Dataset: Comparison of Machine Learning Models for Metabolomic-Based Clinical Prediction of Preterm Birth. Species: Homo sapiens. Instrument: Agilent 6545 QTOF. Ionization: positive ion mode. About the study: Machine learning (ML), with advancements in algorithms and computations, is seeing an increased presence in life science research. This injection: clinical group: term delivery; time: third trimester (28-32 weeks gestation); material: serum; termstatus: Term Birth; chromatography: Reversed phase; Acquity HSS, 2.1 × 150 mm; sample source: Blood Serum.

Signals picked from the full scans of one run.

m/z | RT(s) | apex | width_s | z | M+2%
188.000 | 71 | 2.1e3 | 7 | - | -
81.009 | 71 | 1.9e3 | 7 | - | -
157.083 | 71 | 1.8e3 | 6 | - | -
85.498 | 71 | 1.3e3 | 6 | - | -
209.059 | 71 | 3.4e3 | 7 | - | -
112.990 | 71 | 1.6e3 | 7 | - | -
158.045 | 71 | 1.3e3 | 13 | - | -
103.022 | 72 | 4.8e3 | 7 | - | -
94.504 | 72 | 1.7e3 | 6 | - | -
139.979 | 72 | 1.2e3 | 6 | - | -
104.039 | 72 | 1.7e3 | 7 | - | -
193.997 | 72 | 1.3e3 | 6 | - | -
191.971 | 72 | 1.1e3 | 4 | - | -
113.963 | 73 | 5.4e3 | 6 | - | -
132.987 | 73 | 4.2e3 | 2 | - | -
66.004 | 73 | 2.6e3 | 6 | - | -
192.979 | 73 | 4.1e3 | 4 | - | -
89.507 | 73 | 2.2e3 | 5 | - | -
136.047 | 73 | 1.7e3 | 3 | - | -
86.517 | 73 | 1.6e3 | 5 | - | -
158.962 | 73 | 1.5e3 | 3 | - | -
311.064 | 73 | 1.4e3 | 4 | - | -
132.003 | 73 | 1.2e3 | 4 | - | -
137.019 | 73 | 1.2e3 | 5 | - | -
161.029 | 73 | 7.3e2 | 6 | - | -
147.030 | 73 | 9.6e2 | 7 | - | -
313.079 | 74 | 1.9e3 | 5 | - | -
200.045 | 74 | 1.2e3 | 2 | - | -
149.046 | 74 | 1.1e3 | 2 | - | -
172.059 | 74 | 1.1e3 | 3 | - | -
108.044 | 74 | 8.7e2 | 4 | - | -
156.063 | 74 | 2.4e3 | 8 | - | -
196.042 | 74 | 1.5e3 | 7 | - | -
140.031 | 74 | 1.2e3 | 5 | - | -
249.094 | 74 | 1.2e3 | 2 | - | -
208.068 | 74 | 1.2e3 | 4 | - | -
167.090 | 74 | 1.1e3 | 1 | - | -
391.075 | 74 | 1.0e3 | 5 | - | -
208.094 | 74 | 8.3e2 | 5 | - | -
162.050 | 74 | 7.5e2 | 3 | - | -
248.079 | 74 | 7.5e2 | 5 | - | -
219.083 | 74 | 4.5e3 | 8 | 1 | -
205.067 | 74 | 3.9e3 | 5 | - | -
315.001 | 74 | 1.0e3 | 6 | - | -
303.030 | 74 | 9.4e2 | 6 | - | -
230.064 | 75 | 2.5e3 | 4 | - | -
388.228 | 75 | 2.5e3 | 2 | - | -
287.649 | 75 | 2.5e3 | 4 | - | -
318.078 | 75 | 2.5e3 | 4 | - | -
299.028 | 75 | 2.3e3 | 5 | - | -
247.078 | 75 | 2.2e3 | 8 | - | -
227.102 | 75 | 2.0e3 | 3 | - | -
203.138 | 75 | 1.8e3 | 3 | - | -
240.083 | 75 | 1.7e3 | 5 | - | -
194.619 | 75 | 1.7e3 | 3 | 2 | -
146.117 | 75 | 1.5e3 | 4 | - | -
284.169 | 75 | 1.4e3 | 2 | - | -
184.107 | 75 | 1.4e3 | 4 | - | -
246.098 | 75 | 1.3e3 | 4 | - | -
224.091 | 75 | 1.2e3 | 3 | - | -
308.132 | 75 | 1.2e3 | 4 | - | -
130.526 | 75 | 1.1e3 | 7 | - | -
126.065 | 75 | 1.1e3 | 2 | - | -
297.179 | 75 | 1.0e3 | 4 | - | -
211.068 | 75 | 9.8e2 | 4 | - | -
277.088 | 75 | 8.7e2 | 5 | - | -
386.163 | 75 | 7.2e2 | 2 | - | -
344.132 | 75 | 5.0e3 | 3 | 1 | -
186.112 | 75 | 5.0e3 | 3 | - | -
216.097 | 75 | 4.9e3 | 3 | - | -
158.117 | 75 | 4.3e3 | 3 | - | -
302.120 | 75 | 4.2e3 | 4 | 1 | -
176.091 | 75 | 3.8e3 | 3 | - | -
166.085 | 75 | 3.6e3 | 4 | - | -
215.175 | 75 | 3.5e3 | 4 | - | -
154.085 | 75 | 3.3e3 | 5 | - | -
204.123 | 75 | 3.1e3 | 3 | - | -
148.096 | 75 | 3.1e3 | 4 | - | -
152.031 | 75 | 3.0e3 | 4 | - | -
260.111 | 75 | 2.8e3 | 3 | - | -
204.063 | 75 | 2.7e3 | 3 | - | -
299.195 | 75 | 2.6e3 | 3 | 1 | -
128.070 | 75 | 2.6e3 | 3 | - | -
215.138 | 75 | 2.3e3 | 3 | - | -
216.122 | 75 | 2.2e3 | 3 | - | -
153.040 | 75 | 2.2e3 | 3 | - | -
174.150 | 75 | 2.1e3 | 4 | - | -
102.127 | 75 | 2.0e3 | 3 | - | -
152.068 | 75 | 2.0e3 | 4 | - | -
172.096 | 75 | 2.0e3 | 3 | - | -
231.046 | 75 | 2.0e3 | 3 | - | -
293.169 | 75 | 1.8e3 | 2 | - | -
312.110 | 75 | 1.8e3 | 3 | - | -
160.097 | 75 | 1.8e3 | 3 | - | -
146.091 | 75 | 1.6e3 | 4 | - | -
267.057 | 75 | 1.6e3 | 3 | - | -
142.086 | 75 | 1.6e3 | 3 | - | -
328.221 | 75 | 1.5e3 | 4 | - | -
190.053 | 75 | 1.5e3 | 3 | - | -
170.081 | 75 | 1.5e3 | 4 | - | -
208.153 | 75 | 1.4e3 | 3 | - | -
139.075 | 75 | 1.4e3 | 3 | - | -
201.123 | 75 | 1.3e3 | 3 | - | -
146.081 | 75 | 1.3e3 | 3 | - | -
234.097 | 75 | 1.3e3 | 3 | - | -
222.131 | 75 | 1.3e3 | 3 | - | -
116.106 | 75 | 1.2e3 | 4 | - | -
98.096 | 75 | 1.2e3 | 3 | - | -
206.102 | 75 | 1.1e3 | 3 | - | -
288.147 | 75 | 1.1e3 | 3 | - | -
110.070 | 75 | 1.0e3 | 5 | - | -
128.106 | 75 | 9.9e2 | 3 | - | -
155.082 | 75 | 9.8e2 | 3 | - | -
273.057 | 75 | 9.6e2 | 4 | - | -
245.068 | 75 | 9.5e2 | 3 | - | -
386.200 | 75 | 9.2e2 | 2 | - | -
167.087 | 75 | 9.0e2 | 2 | - | -
227.138 | 75 | 8.9e2 | 3 | - | -
337.062 | 75 | 8.8e2 | 2 | - | -
170.117 | 75 | 8.6e2 | 3 | - | -
261.143 | 75 | 8.4e2 | 3 | - | -
296.160 | 75 | 7.7e2 | 5 | - | -
168.101 | 75 | 7.3e2 | 3 | - | -
95.049 | 75 | 5.1e3 | 3 | - | -
232.117 | 75 | 5.0e3 | 3 | - | -
153.064 | 75 | 4.3e3 | 4 | - | -
124.075 | 75 | 3.5e3 | 4 | - | -
186.148 | 75 | 3.3e3 | 4 | - | -
104.052 | 75 | 2.9e3 | 3 | - | -
198.112 | 75 | 2.8e3 | 3 | - | -
138.052 | 75 | 2.8e3 | 7 | - | -
188.091 | 75 | 2.8e3 | 3 | - | -
242.099 | 75 | 2.6e3 | 4 | - | -
214.107 | 75 | 2.4e3 | 3 | - | -
124.086 | 75 | 2.2e3 | 4 | - | -
228.122 | 75 | 2.1e3 | 3 | - | -
305.083 | 75 | 2.1e3 | 3 | - | -
230.137 | 75 | 1.9e3 | 3 | - | -
114.054 | 75 | 1.9e3 | 4 | - | -
138.090 | 75 | 1.8e3 | 4 | - | -
318.117 | 75 | 1.8e3 | 2 | - | -
191.019 | 75 | 1.7e3 | 3 | - | -
84.044 | 75 | 1.7e3 | 4 | - | -
143.032 | 75 | 1.6e3 | 9 | - | -
102.054 | 75 | 1.5e3 | 5 | - | -
162.076 | 75 | 1.4e3 | 3 | - | -
96.044 | 75 | 1.4e3 | 3 | - | -
174.077 | 75 | 1.4e3 | 3 | - | -
298.182 | 75 | 1.3e3 | 3 | - | -
326.122 | 75 | 1.3e3 | 3 | - | -
160.106 | 75 | 1.3e3 | 4 | - | -
176.127 | 75 | 1.3e3 | 3 | - | -
292.137 | 75 | 1.3e3 | 3 | - | -
139.050 | 75 | 1.2e3 | 3 | - | -
365.140 | 75 | 1.2e3 | 7 | - | -
256.030 | 75 | 1.2e3 | 3 | - | -
247.129 | 75 | 1.2e3 | 3 | - | -
263.109 | 75 | 1.2e3 | 6 | - | -
259.128 | 75 | 1.2e3 | 4 | - | -
381.135 | 75 | 1.2e3 | 3 | - | -
172.132 | 75 | 1.1e3 | 5 | - | -
323.193 | 75 | 1.1e3 | 3 | - | -
323.170 | 75 | 1.1e3 | 4 | - | -
171.112 | 75 | 9.9e2 | 4 | - | -
268.138 | 75 | 9.8e2 | 3 | - | -
400.215 | 75 | 9.7e2 | 2 | - | -
574.292 | 75 | 9.6e2 | 3 | - | -
125.071 | 75 | 9.5e2 | 4 | - | -
250.127 | 75 | 9.3e2 | 3 | - | -
275.072 | 75 | 9.1e2 | 5 | - | -
357.164 | 75 | 9.1e2 | 2 | - | -
190.143 | 75 | 8.8e2 | 3 | - | -
211.108 | 75 | 8.2e2 | 3 | - | -
171.148 | 75 | 8.0e2 | 3 | - | -
285.179 | 75 | 7.5e2 | 3 | - | -
269.113 | 75 | 7.4e2 | 3 | - | -
405.025 | 75 | 7.4e2 | 3 | - | -
450.194 | 75 | 7.4e2 | 2 | - | -
157.097 | 75 | 7.1e2 | 4 | - | -
100.075 | 76 | 4.5e3 | 3 | - | -
226.107 | 76 | 3.3e3 | 4 | - | -
241.154 | 76 | 3.1e3 | 6 | 1 | -
110.059 | 76 | 2.6e3 | 5 | - | -
180.101 | 76 | 2.5e3 | 4 | - | -
307.184 | 76 | 2.4e3 | 2 | - | -
242.137 | 76 | 1.9e3 | 4 | - | -
269.185 | 76 | 1.7e3 | 4 | - | -
143.117 | 76 | 1.4e3 | 5 | - | -
206.138 | 76 | 1.3e3 | 4 | - | -
89.070 | 76 | 1.2e3 | 5 | - | -
248.112 | 76 | 1.1e3 | 3 | - | -
326.242 | 76 | 1.1e3 | 3 | - | -
179.117 | 76 | 1.1e3 | 3 | - | -
152.106 | 76 | 1.0e3 | 4 | - | -
212.127 | 76 | 9.5e2 | 4 | - | -
258.132 | 76 | 9.2e2 | 7 | - | -
234.132 | 76 | 8.4e2 | 4 | - | -
340.149 | 76 | 8.2e2 | 3 | - | -
290.087 | 76 | 7.7e2 | 8 | - | -
269.085 | 76 | 7.4e2 | 2 | - | -
102.091 | 76 | 7.3e2 | 4 | - | -
260.157 | 76 | 7.2e2 | 3 | - | -
103.054 | 76 | 7.2e2 | 3 | - | -
233.099 | 76 | 2.0e3 | 7 | - | -
236.999 | 76 | 1.5e3 | 5 | - | -
260.043 | 76 | 1.3e3 | 6 | - | -
226.068 | 76 | 1.2e3 | 8 | - | -
337.145 | 76 | 1.2e3 | 6 | - | -
124.508 | 76 | 9.9e2 | 7 | - | -
226.045 | 76 | 8.2e2 | 5 | - | -
104.070 | 76 | 7.7e2 | 6 | - | -
316.135 | 76 | 3.2e3 | 7 | 1 | -
159.063 | 76 | 2.2e3 | 7 | - | -
273.093 | 76 | 2.1e3 | 8 | - | -
212.089 | 76 | 1.7e3 | 7 | - | -
259.078 | 76 | 1.3e3 | 8 | - | -
196.095 | 76 | 1.3e3 | 6 | - | -
327.190 | 76 | 1.0e3 | 6 | - | -
254.100 | 76 | 9.0e2 | 5 | - | -
209.089 | 77 | 2.2e3 | 6 | - | -
184.058 | 77 | 2.1e3 | 6 | - | -
305.119 | 77 | 2.0e3 | 6 | - | -
172.040 | 77 | 2.0e3 | 7 | - | -
210.110 | 77 | 1.6e3 | 5 | - | -
245.099 | 77 | 4.1e3 | 8 | - | -
244.080 | 77 | 1.6e3 | 8 | - | -
176.065 | 77 | 9.2e2 | 5 | - | -
205.029 | 77 | 8.0e2 | 6 | - | -
323.028 | 77 | 7.4e2 | 7 | - | -
213.036 | 77 | 4.3e3 | 5 | - | -
174.991 | 77 | 2.7e3 | 8 | - | -
170.012 | 77 | 1.6e3 | 8 | - | -
176.549 | 77 | 1.4e3 | 7 | - | -
224.127 | 77 | 8.9e2 | 8 | - | -
240.999 | 77 | 8.5e2 | 7 | - | -
175.047 | 78 | 1.7e3 | 6 | - | -
110.974 | 78 | 1.1e3 | 7 | - | -
116.528 | 78 | 9.3e2 | 6 | - | -
233.981 | 78 | 8.8e2 | 7 | - | -
159.027 | 78 | 4.7e3 | 9 | 1 | -
235.997 | 78 | 9.7e2 | 9 | - | -
333.045 | 78 | 8.3e2 | 9 | - | -
174.013 | 78 | 1.1e3 | 7 | - | -
162.017 | 78 | 9.0e2 | 9 | - | -
167.079 | 79 | 1.3e3 | 6 | - | -
207.044 | 79 | 8.5e2 | 9 | - | -
114.024 | 79 | 8.1e2 | 5 | - | -
201.072 | 79 | 2.8e3 | 9 | - | -
244.993 | 80 | 5.0e3 | 7 | 1 | -
176.030 | 80 | 1.8e3 | 7 | - | -
193.973 | 80 | 1.8e3 | 6 | - | -
172.059 | 80 | 2.6e3 | 6 | - | -
357.006 | 80 | 1.3e3 | 5 | - | -
203.088 | 80 | 9.0e2 | 9 | - | -
228.083 | 80 | 3.7e3 | 8 | - | -
337.040 | 80 | 2.4e3 | 11 | - | -
261.093 | 81 | 5.3e3 | 11 | - | -
112.530 | 81 | 1.9e3 | 13 | - | -
234.999 | 81 | 1.3e3 | 7 | - | -
321.160 | 81 | 9.5e2 | 14 | - | -
66.004 | 82 | 2.5e3 | 30 | - | -
81.009 | 82 | 7.8e2 | 13 | - | -
259.024 | 82 | 1.0e3 | 12 | - | -
72.937 | 82 | 2.6e3 | 75 | - | -
188.000 | 83 | 1.8e3 | 12 | - | -
219.017 | 83 | 1.1e3 | 14 | - | -
158.050 | 83 | 7.7e2 | 7 | - | -
94.504 | 84 | 1.1e3 | 12 | - | -
64.977 | 84 | 8.0e2 | 13 | - | -
131.929 | 84 | 7.9e2 | 13 | - | -
311.065 | 84 | 7.4e2 | 6 | - | -
223.048 | 84 | 7.1e2 | 11 | - | -
269.053 | 84 | 2.8e3 | 11 | - | -
238.012 | 84 | 8.6e2 | 13 | - | -
117.054 | 84 | 1.3e3 | 6 | - | -
137.019 | 84 | 1.3e3 | 14 | - | -
192.979 | 85 | 2.9e3 | 13 | - | -
86.517 | 85 | 2.7e3 | 12 | - | -
154.029 | 85 | 3.4e3 | 6 | - | -
175.059 | 85 | 8.4e2 | 5 | - | -
215.088 | 85 | 4.2e3 | 11 | - | -
201.030 | 88 | 1.6e3 | 7 | - | -
208.058 | 88 | 8.3e2 | 8 | - | -
191.971 | 88 | 9.8e2 | 10 | - | -
249.027 | 89 | 1.2e3 | 6 | - | -
262.096 | 89 | 9.1e2 | 10 | - | -
176.029 | 89 | 1.3e3 | 6 | - | -
162.997 | 89 | 9.0e2 | 6 | - | -
250.104 | 90 | 1.4e3 | 5 | - | -
154.084 | 90 | 1.7e3 | 6 | - | -
216.054 | 90 | 9.3e2 | 10 | - | -
327.095 | 91 | 1.5e3 | 6 | - | -
176.066 | 91 | 5.4e3 | 6 | 1 | -
189.007 | 91 | 2.4e3 | 6 | - | -
251.020 | 91 | 9.0e2 | 6 | - | -
191.023 | 92 | 1.9e3 | 5 | - | -
339.094 | 92 | 7.5e2 | 4 | - | -
284.993 | 92 | 7.1e2 | 4 | - | -
275.046 | 92 | 8.0e2 | 4 | - | -
235.048 | 92 | 3.3e3 | 6 | 1 | -
190.107 | 92 | 9.3e2 | 8 | - | -
163.047 | 93 | 3.1e3 | 6 | 1 | -
86.060 | 93 | 3.2e3 | 5 | - | -
128.070 | 93 | 3.7e3 | 5 | - | -
240.083 | 94 | 1.1e3 | 10 | - | -
136.040 | 94 | 8.0e2 | 5 | - | -
109.076 | 94 | 1.8e3 | 4 | - | -
182.079 | 95 | 3.7e3 | 7 | - | -
98.059 | 95 | 1.1e3 | 7 | - | -
138.053 | 96 | 2.1e3 | 7 | - | -
245.099 | 96 | 2.2e3 | 14 | 1 | -
201.072 | 96 | 1.4e3 | 9 | - | -
159.065 | 97 | 9.2e2 | 6 | - | -
167.079 | 97 | 1.4e3 | 15 | - | -
88.932 | 98 | 1.3e3 | 72 | - | -
181.025 | 98 | 1.0e3 | 6 | - | -
186.055 | 98 | 7.6e2 | 5 | - | -
241.068 | 99 | 2.7e3 | 6 | - | -
204.123 | 99 | 1.4e3 | 7 | - | -
150.052 | 100 | 2.9e3 | 11 | - | -
198.989 | 100 | 8.5e2 | 11 | - | -
97.969 | 101 | 1.4e3 | 95 | - | -
200.127 | 101 | 7.2e2 | 6 | - | -
226.143 | 101 | 7.1e2 | 11 | - | -
98.025 | 102 | 1.0e3 | 6 | - | -
171.062 | 102 | 4.6e3 | 5 | - | -
237.034 | 102 | 1.7e3 | 6 | - | -
146.117 | 102 | 7.5e2 | 5 | - | -
185.078 | 102 | 3.4e3 | 6 | 1 | -
88.075 | 102 | 2.2e3 | 5 | - | -
162.036 | 103 | 2.0e3 | 6 | - | -
165.063 | 103 | 1.5e3 | 5 | - | -
323.063 | 103 | 9.5e2 | 5 | - | -
175.059 | 103 | 4.0e3 | 5 | - | -
152.068 | 104 | 3.3e3 | 10 | - | -
183.062 | 104 | 7.1e2 | 16 | - | -
212.089 | 104 | 3.3e3 | 5 | - | -
166.048 | 104 | 7.5e2 | 6 | - | -
170.078 | 105 | 1.2e3 | 15 | - | -
179.079 | 105 | 1.1e3 | 9 | - | -
87.028 | 105 | 9.2e2 | 5 | - | -
216.130 | 105 | 8.3e2 | 4 | - | -
197.078 | 105 | 7.3e2 | 5 | - | -
155.068 | 105 | 1.3e3 | 6 | - | -
314.119 | 105 | 1.3e3 | 9 | - | -
253.067 | 105 | 9.6e2 | 7 | - | -
233.099 | 105 | 7.8e2 | 7 | - | -
133.051 | 106 | 3.2e3 | 4 | - | -
107.541 | 106 | 1.1e3 | 5 | - | -
219.053 | 106 | 1.8e3 | 5 | - | -
210.988 | 106 | 1.3e3 | 6 | - | -
190.107 | 106 | 8.3e2 | 7 | - | -
281.053 | 106 | 7.9e2 | 5 | - | -
277.094 | 106 | 7.6e2 | 3 | - | -
131.001 | 107 | 4.5e3 | 8 | - | -
269.030 | 107 | 3.4e3 | 4 | - | -
247.048 | 107 | 2.9e3 | 4 | - | -
395.058 | 107 | 2.7e3 | 3 | 1 | -
69.033 | 107 | 1.4e3 | 5 | - | -
293.053 | 107 | 1.3e3 | 4 | - | -
109.023 | 107 | 1.3e3 | 5 | - | -
56.964 | 107 | 1.2e3 | 6 | - | -
419.118 | 107 | 9.7e2 | 4 | - | -
233.059 | 107 | 7.7e2 | 4 | - | -
337.016 | 107 | 7.6e2 | 5 | - | -
275.047 | 107 | 3.3e3 | 4 | 1 | -
361.077 | 107 | 2.5e3 | 5 | 1 | -
184.028 | 107 | 2.4e3 | 5 | - | -
190.045 | 107 | 1.8e3 | 6 | - | -
143.001 | 107 | 9.4e2 | 6 | - | -
343.033 | 107 | 9.4e2 | 4 | - | -
166.017 | 107 | 2.2e3 | 5 | - | -
299.106 | 107 | 1.9e3 | 5 | 1 | -
97.991 | 107 | 1.8e3 | 6 | - | -
189.051 | 107 | 1.6e3 | 7 | - | -
327.095 | 107 | 9.7e2 | 6 | - | -
69.515 | 107 | 7.8e2 | 5 | - | -
293.089 | 107 | 4.2e3 | 5 | 1 | -
284.111 | 107 | 1.3e3 | 19 | - | -
181.989 | 107 | 1.2e3 | 6 | - | -
193.997 | 108 | 1.6e3 | 41 | - | -
141.049 | 108 | 1.4e3 | 5 | - | -
303.035 | 108 | 1.4e3 | 8 | - | -
169.058 | 108 | 9.2e2 | 6 | - | -
275.109 | 108 | 3.4e3 | 11 | 1 | -
252.038 | 108 | 8.1e2 | 6 | - | -
168.122 | 109 | 2.4e3 | 6 | - | -
89.059 | 109 | 1.3e3 | 6 | - | -
182.985 | 109 | 1.6e3 | 106 | - | -
255.083 | 110 | 3.2e3 | 8 | 1 | -
176.127 | 110 | 1.1e3 | 7 | - | -
293.146 | 111 | 3.9e3 | 6 | - | -
143.067 | 112 | 4.6e3 | 5 | - | -
87.924 | 112 | 7.1e2 | 74 | - | -
269.112 | 112 | 9.2e2 | 7 | - | -
119.089 | 112 | 1.2e3 | 11 | - | -
124.544 | 112 | 9.3e2 | 8 | - | -
196.094 | 113 | 1.6e3 | 5 | - | -
210.073 | 113 | 2.6e3 | 6 | - | -
137.998 | 113 | 2.2e3 | 5 | - | -
